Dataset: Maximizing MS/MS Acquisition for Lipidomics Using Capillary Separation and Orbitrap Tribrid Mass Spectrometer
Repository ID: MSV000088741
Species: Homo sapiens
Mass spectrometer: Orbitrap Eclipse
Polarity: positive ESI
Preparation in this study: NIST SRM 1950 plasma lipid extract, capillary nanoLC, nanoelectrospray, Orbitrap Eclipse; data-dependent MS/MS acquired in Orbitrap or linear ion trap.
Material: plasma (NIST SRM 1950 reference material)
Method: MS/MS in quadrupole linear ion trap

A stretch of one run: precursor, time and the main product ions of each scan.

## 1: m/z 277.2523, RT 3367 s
- 235.1451   999
- 56.9790   931
- 221.1151   819
- 217.1320   277
- 165.0410   264
- 156.9660   245
- 175.0900   224
- 159.0421   215
- 136.9840   200
- 147.0110   199
- 249.1720   198
- 133.0890   185
- 160.9980   173
- 171.2040   166
- 119.0940   146
- 203.1180   146
- 231.1750   145
- 177.1110   136
- 259.1410   123
- 193.1350   119
- 219.1301   117
- 189.0840   105
- 109.0880   103
- 105.0971   91
- 183.1511   87
- 144.9840   83
- 131.0690   83
- 107.1471   69
- 95.0411   62
- 121.0400   62
- 178.8810   57
- 83.0161   56
- 163.1470   53
- 85.1000   52
- 201.1600   50
- 123.0290   50

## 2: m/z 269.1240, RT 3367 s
- 99.0031   999
- 54.9500   329
- 56.9680   160
- 68.9670   90
- 97.0870   83
- 83.0571   83
- 81.0640   77
- 195.1720   45
- 125.0310   44
- 95.0920   42
- 209.0480   39
- 111.0891   38
- 213.0350   38
- 85.0181   34
- 109.0670   32
- 153.0400   31
- 149.1231   27
- 159.0580   26
- 123.1200   24
- 241.0980   23
- 113.0790   22
- 251.0800   22

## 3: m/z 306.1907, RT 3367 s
- 99.0380   999
- 72.9320   196
- 264.2541   131
- 113.0110   130
- 57.0341   86
- 54.9150   71
- 71.0641   70
- 88.0851   64
- 288.2550   62
- 106.9800   59
- 278.1391   53
- 165.0190   49
- 270.0120   48
- 80.9640   45
- 246.3021   44
- 196.0520   43
- 245.8240   42
- 84.0010   39
- 73.8991   39
- 111.0620   39
- 113.9360   34
- 176.0820   33
- 192.0221   33
- 151.1471   33
- 220.0881   32
- 202.8980   32
- 163.9380   31
- 121.1121   30
- 137.0680   27
- 189.9780   26
- 68.9051   26
- 258.2891   25
- 248.0680   23
- 149.9670   23
- 119.0520   22
- 290.9870   21

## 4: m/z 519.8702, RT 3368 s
- 495.8440   999
- 477.9150   850
- 299.9770   272
- 299.1050   139
- 239.9340   99
- 280.9980   90
- 225.9091   87
- 440.0140   85
- 416.1170   83
- 345.8460   81
- 477.2780   77
- 393.6980   60
- 422.0410   60
- 491.5410   57
- 389.9900   53
- 502.2120   52
- 423.9430   51
- 316.1190   50
- 263.0251   48
- 226.8120   46
- 469.7350   45
- 495.3670   44
- 91.1281   43
- 145.0841   41
- 497.5941   40
- 366.8310   40
- 473.4971   40
- 210.0360   40
- 298.7040   39
- 333.9801   39
- 334.8740   39
- 164.8660   39
- 239.0480   39
- 376.3121   38
- 139.9420   37
- 463.8650   37

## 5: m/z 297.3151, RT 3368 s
- 227.0580   999
- 56.9361   440
- 225.0310   410
- 73.0760   294
- 91.0901   277
- 226.0210   223
- 81.1010   210
- 282.9980   201
- 85.0221   179
- 228.9621   161
- 74.9821   145
- 71.0141   144
- 68.9780   142
- 121.0310   133
- 97.0680   122
- 95.0701   104
- 133.1570   86
- 279.1180   81
- 93.0150   80
- 123.0840   79
- 199.0991   76
- 107.0450   75
- 109.0521   75
- 237.1491   68
- 280.9890   67
- 209.1281   63
- 79.0951   58
- 139.1240   52
- 135.0390   47
- 151.0721   46
- 187.0121   46
- 177.0581   45
- 158.9800   44
- 98.9871   43
- 180.9330   42
- 183.0901   39

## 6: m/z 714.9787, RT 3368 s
- 509.9200   999
- 383.7830   878
- 577.9620   732
- 467.8850   550
- 513.8140   548
- 605.0140   545
- 482.8690   382
- 425.9890   361
- 355.6870   229
- 535.9110   224
- 563.0570   216
- 397.8521   216
- 424.9720   215
- 541.6771   204
- 563.9280   161
- 520.8701   160
- 590.7911   156
- 354.6750   153
- 514.7610   153
- 440.7490   148
- 466.8980   144
- 382.9090   139
- 384.4471   136
- 495.1821   123
- 356.0280   118
- 468.5480   113
- 525.9301   110
- 399.8091   110
- 471.7801   95
- 508.9560   91
- 439.7310   90
- 416.9561   90
- 441.2941   87
- 605.4210   85
- 511.3871   83
- 478.6600   81

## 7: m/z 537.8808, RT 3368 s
- 411.7800   999
- 301.0440   733
- 299.0300   555
- 453.8011   393
- 495.7030   361
- 383.9670   238
- 300.1120   214
- 505.3310   179
- 417.0530   177
- 355.6830   156
- 167.0610   139
- 148.9771   135
- 281.1520   124
- 477.8310   123
- 360.9020   110
- 425.6771   97
- 356.1090   95
- 73.0170   88
- 481.7550   80
- 239.1851   69
- 496.1761   67
- 477.4730   66
- 415.0771   65
- 382.8270   65
- 282.9901   63
- 222.9980   62
- 481.4100   61
- 467.9200   61
- 345.9771   55
- 410.7720   50
- 417.4020   47
- 90.8991   45
- 280.7810   45
- 150.9500   41
- 521.1151   41
- 426.0941   40

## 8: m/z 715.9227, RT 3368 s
- 384.7190   999
- 468.8710   760
- 426.7840   732
- 510.9040   729
- 578.9481   586
- 514.7960   447
- 441.6711   359
- 483.8930   359
- 605.9041   347
- 542.9221   338
- 399.6870   320
- 563.9090   203
- 356.9180   184
- 526.9041   169
- 401.0050   160
- 398.8721   139
- 425.5090   135
- 564.7811   134
- 511.3300   125
- 425.8671   120
- 606.2830   107
- 592.1461   106
- 509.9831   105
- 591.8140   100
- 496.0570   96
- 424.5171   91
- 515.4310   87
- 495.6951   84
- 536.8430   84
- 472.7880   81
- 515.9460   77
- 537.7590   77
- 494.9061   75
- 372.8910   75
- 493.9530   65
- 549.7770   65

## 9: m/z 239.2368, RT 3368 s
- 221.1400   999
- 91.0660   392
- 73.0310   320
- 57.0271   316
- 89.0270   267
- 105.0330   265
- 123.1110   139
- 95.0410   132
- 133.0420   110
- 55.0200   103
- 211.0190   94
- 80.9380   91
- 148.9780   89
- 155.0090   83
- 85.0951   81
- 163.1080   79
- 69.0260   73
- 83.0211   68
- 196.9820   67
- 160.9580   66
- 108.9100   65
- 97.0470   64
- 71.0541   60
- 167.0220   59
- 183.0000   55
- 58.9771   55
- 118.9581   53
- 122.0491   46
- 157.0560   46
- 121.0211   45
- 179.1520   45
- 137.1071   44
- 67.0440   44
- 147.1461   39
- 192.9260   38
- 135.1500   38

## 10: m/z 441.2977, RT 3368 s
- 99.0680   999
- 352.0880   445
- 381.3771   94
- 159.0020   67
- 101.0040   46
- 399.4280   41
- 315.1530   39
- 423.2401   38
- 153.1090   35
- 102.0850   28
- 81.0301   27
- 165.0870   25
- 187.1190   24
- 132.9630   24
- 345.2160   23
- 318.9930   23
- 189.1401   21

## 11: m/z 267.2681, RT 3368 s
- 56.9701   999
- 123.1490   241
- 101.0170   239
- 149.0980   227
- 99.0431   221
- 109.0171   190
- 97.1270   189
- 151.0570   180
- 107.1441   161
- 121.1570   148
- 95.0550   143
- 69.0200   138
- 193.1110   136
- 147.0120   128
- 111.0641   127
- 164.9910   122
- 81.0780   114
- 133.0610   98
- 207.1400   98
- 83.0771   96
- 249.1960   96
- 54.9690   90
- 118.9850   86
- 135.0451   81
- 85.0981   79
- 224.9180   73
- 169.1380   69
- 105.0770   64
- 179.1141   63
- 153.1430   62
- 137.0630   58
- 71.0240   58
- 163.0580   55
- 203.0951   51
- 211.0701   51
- 124.9620   46

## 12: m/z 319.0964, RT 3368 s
- 98.9890   999
- 121.0930   768
- 224.9930   507
- 301.2290   182
- 309.0480   140
- 276.8401   134
- 137.1631   132
- 83.0191   131
- 148.9100   127
- 54.9640   123
- 105.0770   105
- 218.8630   104
- 68.9720   98
- 193.0990   96
- 81.0291   95
- 74.8751   95
- 114.1430   94
- 123.1220   91
- 273.0081   88
- 290.8930   84
- 176.9481   78
- 175.1000   74
- 235.1210   71
- 232.9030   70
- 275.3060   68
- 113.1130   67
- 259.0710   66
- 231.1570   64
- 173.0211   64
- 135.1571   64
- 197.1640   60
- 109.0860   59
- 70.9981   57
- 141.0390   51
- 189.0810   51
- 223.1750   51

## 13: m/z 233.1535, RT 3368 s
- 57.0591   999
- 177.0480   907
- 215.0180   598
- 173.0771   441
- 163.1061   418
- 159.0751   413
- 190.9641   399
- 121.0700   381
- 135.1410   370
- 104.9890   368
- 107.1270   365
- 68.9530   362
- 95.0730   326
- 187.0561   273
- 175.0840   260
- 58.9890   238
- 178.1110   236
- 55.0280   216
- 144.9710   212
- 217.1841   177
- 205.1870   161
- 133.0220   160
- 131.0460   150
- 218.1801   144
- 136.9860   140
- 197.1120   133
- 109.0011   129
- 99.9830   118
- 159.9950   118
- 123.0961   117
- 111.0630   114
- 142.0541   108
- 99.0680   107
- 171.0970   104
- 74.0010   103
- 148.9350   103

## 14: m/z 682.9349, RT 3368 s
- 516.8220   999
- 447.8121   485
- 474.4451   442
- 619.0601   423
- 466.7350   393
- 550.9161   368
- 599.0320   364
- 490.8560   358
- 94.9841   294
- 301.0070   293
- 239.1511   269
- 532.6241   267
- 517.5320   265
- 591.5480   264
- 489.8911   251
- 574.2710   247
- 664.7150   241
- 502.9441   231
- 481.0261   227
- 531.0970   225
- 597.0560   221
- 665.0390   215
- 282.9840   208
- 517.2030   192
- 429.9920   185
- 442.8390   182
- 285.2190   179
- 313.1250   176
- 346.3340   168
- 433.0991   167
- 533.1570   166
- 651.4270   166
- 619.4440   161
- 378.9110   154
- 420.0961   151
- 530.2680   151

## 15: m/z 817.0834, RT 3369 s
- 184.0381   999
- 551.9710   915
- 525.9200   562
- 509.9230   453
- 467.9211   450
- 398.9500   277
- 524.9120   247
- 757.1121   226
- 440.7321   225
- 553.0031   212
- 697.2560   207
- 355.6871   185
- 758.4070   180
- 584.1470   177
- 396.1330   173
- 711.3320   171
- 618.8380   154
- 604.6200   154
- 469.7831   151
- 390.6540   150
- 399.4920   149
- 383.7570   148
- 104.1041   148
- 614.8720   147
- 151.0001   145
- 308.0651   137
- 478.9111   133
- 441.7350   118
- 299.1320   117
- 494.2050   114
- 299.9040   113
- 123.1361   111
- 501.2300   106
- 619.7880   101
- 621.3220   101
- 564.7750   99

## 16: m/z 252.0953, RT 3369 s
- 235.1130   999
- 57.0340   676
- 58.8890   666
- 196.0760   630
- 234.0871   615
- 59.9271   411
- 149.9570   209
- 101.0940   195
- 224.0020   162
- 192.0480   143
- 54.9830   108
- 208.0550   104
- 114.9721   103
- 118.1081   99
- 136.1141   95
- 209.2261   95
- 153.9930   95
- 220.0141   91
- 95.0271   82
- 210.1631   79
- 152.0480   79
- 149.0520   77
- 163.0680   76
- 57.9790   73
- 175.8360   72
- 152.8730   71
- 167.0270   69
- 124.0791   66
- 205.9960   66
- 168.0021   65
- 90.9360   61
- 164.1131   59
- 120.9411   55
- 161.1180   55
- 140.0371   52
- 92.0800   51

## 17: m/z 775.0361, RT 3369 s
- 509.9030   999
- 315.3441   993
- 425.8860   783
- 467.9190   780
- 605.0430   650
- 513.8271   628
- 541.8470   580
- 440.7790   431
- 577.9010   376
- 715.1410   316
- 482.7800   298
- 355.6501   288
- 383.9450   283
- 714.8101   229
- 590.9500   228
- 240.1811   179
- 184.1230   173
- 551.9911   163
- 525.9011   154
- 509.1130   141
- 238.9650   140
- 220.9601   130
- 424.7761   123
- 525.0261   104
- 478.8181   102
- 356.1900   100
- 483.8051   99
- 514.7000   97
- 423.8371   95
- 483.1970   88
- 510.5881   85
- 398.7810   83
- 637.0060   82
- 550.8720   81
- 466.9650   77
- 383.0561   73

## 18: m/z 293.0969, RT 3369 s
- 123.0150   999
- 101.0960   869
- 149.0621   241
- 197.0121   180
- 237.1540   165
- 58.9460   124
- 56.9030   121
- 95.0070   71
- 121.0561   57
- 71.0980   53
- 109.0660   51
- 111.1460   50
- 257.2031   48
- 163.2071   47
- 233.1581   47
- 69.0311   45
- 265.2641   43
- 251.0830   41
- 107.0670   41
- 175.1310   39
- 81.0460   38
- 274.9910   37
- 97.1280   37
- 105.0450   37
- 191.0100   37
- 177.0080   36
- 227.1330   35
- 137.0570   35
- 209.1220   34
- 278.8741   33
- 188.9421   31
- 180.9731   27
- 247.0680   26
- 229.1750   25
- 123.8961   25
- 277.9241   24

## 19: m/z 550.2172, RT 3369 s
- 384.7411   999
- 426.8881   634
- 468.8820   399
- 356.6710   317
- 511.0230   158
- 222.2080   68
- 241.0480   60
- 240.0810   58
- 239.0030   56
- 383.8190   51
- 227.0050   39
- 225.9740   35
- 221.1030   32
- 296.0390   30
- 222.9931   30
- 425.9380   30
- 300.1421   30
- 225.0891   29
- 298.1870   27
- 298.9850   24
- 224.0380   24
- 297.0440   23
- 148.9770   23
- 372.2090   22

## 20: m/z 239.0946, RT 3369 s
- 222.0901   999
- 72.9790   244
- 56.9110   216
- 74.0460   188
- 44.9161   187
- 82.9720   187
- 179.8840   159
- 195.0400   143
- 68.9780   143
- 142.0711   138
- 111.1260   133
- 166.1000   131
- 95.0261   131
- 183.9990   114
- 97.0020   112
- 123.1400   103
- 169.1391   100
- 134.0770   97
- 89.0350   95
- 149.1580   93
- 92.0301   93
- 212.0310   92
- 54.9750   82
- 102.9881   75
- 104.9960   67
- 124.0491   64
- 197.8001   61
- 122.1630   61
- 156.1050   61
- 106.0300   58
- 118.9580   58
- 87.9840   57
- 58.9860   53
- 196.0201   51
- 69.8980   51
- 113.0500   50

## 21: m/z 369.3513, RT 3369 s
- 129.0650   999
- 110.9950   741
- 284.9410   517
- 101.0691   444
- 357.7260   401
- 147.0201   383
- 72.9700   365
- 91.0520   355
- 355.0360   229
- 71.1000   218
- 56.9940   158
- 301.0530   115
- 269.0070   89
- 149.0410   82
- 299.0050   74
- 166.9950   61
- 83.0871   50
- 151.0060   40
- 55.0150   33
- 169.0480   32
- 150.0151   30
- 300.1230   23
- 74.9880   23
- 283.1971   21

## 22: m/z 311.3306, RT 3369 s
- 239.0320   999
- 221.0961   693
- 225.0430   415
- 91.0900   198
- 73.0190   140
- 56.9530   84
- 69.0881   58
- 226.8010   52
- 70.9830   51
- 97.1360   43
- 83.0860   40
- 111.0630   25
- 238.0890   25
- 293.1551   23
- 85.1010   23
- 251.1280   22

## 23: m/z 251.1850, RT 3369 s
- 235.1150   999
- 234.1210   889
- 58.9141   611
- 195.9540   557
- 57.0040   430
- 224.0751   317
- 149.0080   238
- 59.9810   214
- 100.9530   166
- 139.9771   154
- 80.9940   145
- 99.0491   127
- 163.0251   118
- 135.0611   114
- 216.1251   102
- 219.0501   98
- 150.1491   97
- 210.1390   96
- 165.9861   96
- 86.9960   90
- 174.1330   89
- 195.1901   87
- 190.9660   80
- 217.2101   80
- 194.8240   79
- 178.1171   78
- 88.9750   77
- 192.1090   77
- 121.1030   76
- 205.9520   74
- 120.1321   69
- 179.0631   65
- 58.0020   61
- 189.1150   57
- 180.0090   56
- 131.9521   55

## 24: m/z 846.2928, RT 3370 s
- 239.1420   999
- 295.1510   702
- 224.9321   584
- 149.0591   494
- 298.9810   412
- 220.8590   404
- 90.8951   394
- 167.0001   393
- 369.0260   376
- 221.2141   292
- 238.7920   279
- 595.4720   235
- 85.9950   232
- 450.7290   232
- 575.0970   223
- 811.8540   222
- 702.4220   211
- 575.7541   207
- 286.1930   206
- 227.0881   206
- 183.9860   199
- 628.9930   189
- 355.0240   181
- 481.2870   176
- 197.0300   172
- 598.0950   170
- 649.3850   169
- 549.2141   163
- 735.4380   151
- 613.2570   150
- 210.0800   150
- 725.3460   149
- 524.9451   133
- 565.3550   127
- 572.6370   127
- 146.8840   126

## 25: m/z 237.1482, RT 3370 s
- 56.9940   999
- 58.9600   866
- 219.1541   691
- 95.0590   603
- 81.0880   574
- 149.0430   574
- 93.0020   541
- 195.0720   496
- 177.0421   475
- 83.0281   471
- 220.0571   445
- 105.1370   419
- 110.9940   395
- 181.0761   383
- 163.1051   382
- 68.9721   352
- 123.0161   351
- 97.0540   337
- 135.0920   320
- 208.9660   284
- 153.0571   278
- 71.0060   266
- 145.0420   265
- 66.8980   254
- 57.9670   248
- 119.0880   247
- 125.0660   246
- 161.1120   239
- 54.9310   226
- 121.0931   225
- 211.1390   212
- 175.1410   209
- 133.0000   206
- 201.0991   197
- 130.9781   158
- 151.0610   148

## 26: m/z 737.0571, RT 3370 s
- 553.0421   999
- 584.9200   644
- 469.0660   635
- 440.7930   432
- 525.7900   428
- 426.9070   423
- 510.7900   347
- 468.6560   320
- 659.0930   313
- 620.0690   275
- 356.7551   261
- 482.7520   251
- 400.9061   238
- 384.9400   236
- 483.1040   212
- 613.3500   205
- 658.7460   193
- 551.8860   186
- 602.9501   185
- 499.5781   180
- 570.8630   172
- 398.6981   164
- 483.8280   148
- 396.8071   139
- 159.0391   139
- 718.5470   139
- 514.6611   138
- 357.0700   135
- 399.7120   130
- 537.6910   130
- 512.8850   130
- 695.2861   129
- 454.8510   127
- 356.1140   125
- 620.8310   121
- 566.7910   120

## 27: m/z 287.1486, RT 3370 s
- 98.9820   999
- 69.0270   486
- 111.1070   468
- 54.9130   345
- 81.0290   290
- 56.9830   274
- 125.0780   257
- 269.2680   250
- 268.8580   248
- 143.0050   232
- 160.9570   224
- 270.8210   218
- 147.0510   206
- 71.0780   203
- 187.0381   183
- 229.0650   167
- 97.0891   164
- 227.1890   160
- 133.0800   159
- 137.1500   159
- 62.9170   153
- 170.9931   152
- 149.0781   151
- 259.1241   142
- 135.0011   135
- 213.2480   130
- 123.1261   123
- 85.1101   117
- 73.0090   111
- 109.0240   111
- 116.9810   108
- 113.0980   106
- 175.0521   105
- 245.1350   101
- 185.1300   97
- 121.0740   97

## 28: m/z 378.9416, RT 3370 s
- 336.9590   999
- 308.8181   643
- 250.1320   642
- 232.2941   525
- 290.9051   418
- 354.9781   415
- 319.2501   293
- 175.1040   273
- 320.0341   260
- 361.1730   249
- 89.0730   239
- 105.0070   239
- 67.0850   212
- 231.8800   211
- 122.9871   207
- 272.2950   195
- 352.8210   189
- 304.9460   181
- 309.1480   161
- 343.1060   160
- 158.9781   160
- 265.9040   159
- 260.0481   158
- 121.1541   158
- 185.9830   157
- 310.0570   156
- 257.0020   147
- 184.9170   145
- 123.9680   144
- 70.9531   141
- 268.9410   139
- 113.1281   138
- 73.0930   124
- 310.9090   122
- 137.1240   114
- 277.1300   114

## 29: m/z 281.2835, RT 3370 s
- 267.0220   999
- 73.0531   718
- 265.0040   635
- 56.9510   494
- 90.9990   428
- 95.0901   400
- 151.1370   331
- 239.0990   265
- 123.1090   249
- 149.0360   218
- 70.9870   214
- 69.0770   189
- 109.0980   166
- 113.0880   161
- 97.1230   159
- 179.1240   151
- 85.0580   148
- 82.9750   146
- 150.0490   145
- 66.9680   141
- 54.9310   132
- 165.0991   126
- 111.1520   115
- 245.1651   109
- 235.1250   97
- 193.1390   93
- 209.2071   90
- 107.0700   88
- 207.1351   85
- 160.9831   85
- 264.0560   83
- 121.1040   81
- 195.1070   81
- 173.0840   80
- 175.1110   79
- 220.8890   74

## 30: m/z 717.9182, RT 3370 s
- 512.8460   999
- 428.7960   922
- 470.9290   652
- 580.9700   544
- 608.0421   544
- 544.8380   442
- 485.8790   428
- 565.9330   412
- 386.6600   410
- 516.9660   305
- 442.7310   258
- 523.8300   252
- 358.8720   242
- 400.8010   227
- 402.7760   216
- 495.9370   215
- 538.8920   199
- 537.7930   198
- 356.8120   194
- 498.8981   189
- 511.2980   183
- 593.9980   183
- 525.0240   181
- 566.8651   180
- 484.7290   175
- 444.1050   173
- 387.0511   150
- 427.9700   150
- 580.5760   142
- 469.8160   142
- 456.7501   135
- 383.7610   133
- 497.7700   130
- 474.5410   129
- 385.7780   124
- 443.6650   122

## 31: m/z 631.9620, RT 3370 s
- 550.0161   999
- 507.9120   719
- 483.9901   656
- 466.0190   539
- 381.7260   520
- 465.6660   452
- 397.0800   420
- 372.6610   349
- 480.8920   341
- 353.8320   332
- 382.7240   274
- 523.1360   265
- 399.7180   238
- 441.6810   234
- 425.4190   233
- 356.7950   227
- 354.1500   212
- 397.9570   179
- 437.8060   178
- 440.1070   175
- 396.6581   174
- 479.6970   171
- 522.8270   163
- 382.2200   157
- 441.2150   154
- 466.8280   148
- 614.0120   146
- 485.9380   142
- 508.7030   142
- 358.0460   138
- 480.4290   133
- 354.8640   130
- 553.4760   128
- 510.4830   126
- 414.6740   118
- 398.9491   115

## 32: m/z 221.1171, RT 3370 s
- 91.0051   999
- 72.9880   921
- 74.0390   757
- 92.0451   686
- 180.0840   150
- 161.9400   147
- 166.0441   132
- 56.9510   129
- 94.9600   123
- 138.1300   106
- 87.0060   104
- 88.0760   92
- 194.1940   84
- 165.1310   83
- 207.9880   76
- 74.9880   66
- 95.9680   65
- 178.9980   63
- 204.1080   57
- 101.0460   51
- 104.9570   44
- 160.9060   42
- 93.0460   41
- 137.1470   36
- 63.0111   32
- 106.1380   31
- 139.9700   30
- 60.9240   30
- 143.0410   30
- 134.1591   28
- 151.0380   28
- 75.9931   27
- 144.0381   26
- 174.9651   25
- 58.0400   24
- 133.1220   23

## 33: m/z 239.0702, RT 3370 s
- 221.1240   999
- 72.9690   475
- 91.0100   439
- 56.9660   285
- 89.0430   268
- 123.0191   137
- 95.0770   131
- 104.9500   115
- 133.0040   113
- 109.0191   104
- 59.0290   91
- 137.1370   87
- 70.9840   83
- 83.0560   81
- 119.0820   79
- 165.0621   78
- 85.0100   78
- 167.0161   69
- 80.9660   67
- 197.1490   67
- 148.8960   63
- 124.9861   61
- 203.0670   60
- 211.0001   59
- 54.9510   59
- 97.0420   58
- 107.0920   57
- 151.0510   55
- 121.0410   54
- 147.1510   47
- 160.9031   45
- 179.1670   43
- 66.9650   41
- 182.9671   39
- 192.9080   35
- 98.9721   34

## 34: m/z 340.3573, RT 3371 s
- 249.1670   999
- 100.1131   720
- 210.0820   708
- 221.0980   605
- 123.1091   515
- 95.0701   473
- 56.9901   469
- 193.0750   428
- 227.1440   421
- 83.0030   403
- 165.0860   359
- 148.9971   340
- 69.0220   339
- 182.1660   335
- 209.0850   322
- 267.3320   292
- 323.2751   290
- 96.1080   280
- 85.1171   279
- 109.1300   277
- 121.1181   262
- 238.2491   260
- 267.0210   254
- 175.1240   253
- 277.0930   248
- 239.1860   217
- 213.0470   204
- 161.1561   192
- 98.1220   192
- 305.1991   190
- 151.0830   187
- 147.0000   179
- 88.1030   174
- 81.0560   167
- 137.0910   142
- 70.0460   142

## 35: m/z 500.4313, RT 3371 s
- 74.0520   999
- 203.1301   195
- 75.0710   166
- 264.9620   119
- 381.2380   97
- 483.2380   88
- 476.1800   84
- 158.9620   78
- 83.0010   78
- 139.0110   64
- 317.2650   61
- 121.0791   59
- 285.2141   56
- 140.0701   54
- 204.2141   52
- 425.1970   51
- 380.8840   51
- 441.1040   51
- 181.0650   49
- 375.7440   46
- 403.6820   45
- 407.2070   44
- 184.9730   44
- 284.1150   43
- 182.9710   39
- 466.2841   38
- 455.5060   37
- 484.3860   37
- 426.9740   37
- 445.3700   36
- 367.2670   36
- 234.8040   35
- 193.1671   34
- 478.0131   34
- 371.7620   32
- 81.0881   32

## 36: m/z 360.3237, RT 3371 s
- 185.0370   999
- 128.9921   925
- 343.2380   464
- 163.9790   417
- 111.0260   336
- 301.0270   323
- 83.1020   307
- 69.0780   306
- 56.9661   296
- 319.1120   273
- 109.0290   247
- 173.0780   245
- 132.8581   242
- 273.1320   240
- 71.0431   235
- 81.0331   233
- 137.1350   230
- 114.9980   218
- 98.9810   212
- 325.1640   196
- 261.1110   185
- 101.0460   174
- 163.1361   173
- 286.8880   166
- 149.0750   161
- 179.0890   158
- 304.2430   153
- 104.9590   150
- 90.9500   144
- 240.7700   142
- 191.0761   140
- 342.9270   139
- 282.9700   134
- 275.2841   132
- 88.9051   126
- 287.2071   121

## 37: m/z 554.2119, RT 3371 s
- 385.7320   999
- 427.8760   590
- 469.7631   290
- 384.6960   243
- 357.8090   196
- 426.7761   144
- 356.8820   99
- 511.7851   92
- 241.1010   90
- 357.3520   82
- 239.0670   82
- 223.0311   70
- 512.1250   70
- 371.1111   66
- 355.1450   63
- 468.9110   56
- 428.4910   44
- 240.0220   41
- 226.9760   40
- 224.0550   37
- 301.2331   35
- 372.9190   35
- 221.2520   34
- 470.2151   33
- 427.2831   32
- 356.3700   32
- 299.0630   30
- 229.0241   29
- 169.0871   28
- 243.0700   26
- 221.9511   24
- 149.1010   23
- 224.8970   23
- 469.2670   21
- 284.7271   20
- 226.1280   20

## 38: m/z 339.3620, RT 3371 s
- 68.9830   999
- 83.1040   932
- 97.0530   849
- 56.9550   838
- 111.1440   503
- 322.3900   492
- 81.0780   488
- 71.0520   451
- 304.2670   451
- 135.1000   449
- 95.0650   446
- 98.1011   405
- 109.0740   309
- 85.1150   287
- 114.0900   268
- 54.9571   252
- 128.1020   244
- 100.1110   242
- 86.0200   221
- 107.1400   200
- 121.0880   192
- 283.2520   188
- 70.0540   186
- 72.0391   185
- 150.1771   180
- 164.0590   167
- 82.0790   161
- 136.0300   156
- 123.0861   150
- 67.0641   144
- 112.1011   141
- 93.0930   140
- 177.1430   137
- 124.0420   136
- 115.1401   136
- 148.9651   132

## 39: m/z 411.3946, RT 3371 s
- 74.0571   999
- 355.8850   951
- 326.9901   455
- 231.0660   377
- 369.0341   306
- 95.0871   239
- 356.2790   183
- 83.0310   174
- 175.0481   158
- 245.1191   127
- 273.0200   125
- 393.1370   107
- 158.9151   102
- 121.0211   99
- 66.9011   93
- 109.1021   89
- 59.0060   77
- 309.0150   74
- 347.2310   73
- 167.8650   72
- 357.8490   72
- 100.0310   70
- 315.0821   69
- 327.3200   68
- 256.9390   64
- 194.9510   64
- 149.0130   62
- 71.0550   61
- 228.8160   60
- 258.0471   56
- 249.0801   56
- 135.1551   55
- 84.9600   55
- 357.3870   53
- 105.0320   53
- 291.7510   52

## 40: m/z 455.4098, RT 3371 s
- 357.9370   999
- 230.9750   938
- 437.2090   690
- 357.4041   470
- 413.2840   403
- 167.0520   379
- 386.0370   353
- 356.6831   269
- 355.9690   248
- 149.1780   241
- 329.1440   214
- 399.6711   212
- 213.0780   206
- 70.9410   202
- 372.1180   202
- 175.0540   188
- 414.1500   181
- 80.9930   167
- 342.8730   165
- 202.0540   158
- 111.1340   158
- 395.4201   156
- 371.3271   152
- 83.0000   151
- 354.9911   150
- 413.7880   146
- 123.0850   146
- 253.2461   145
- 239.2090   139
- 256.2140   132
- 338.7940   128
- 185.2131   127
- 190.1631   124
- 177.1670   123
- 157.0110   116
- 327.2720   115
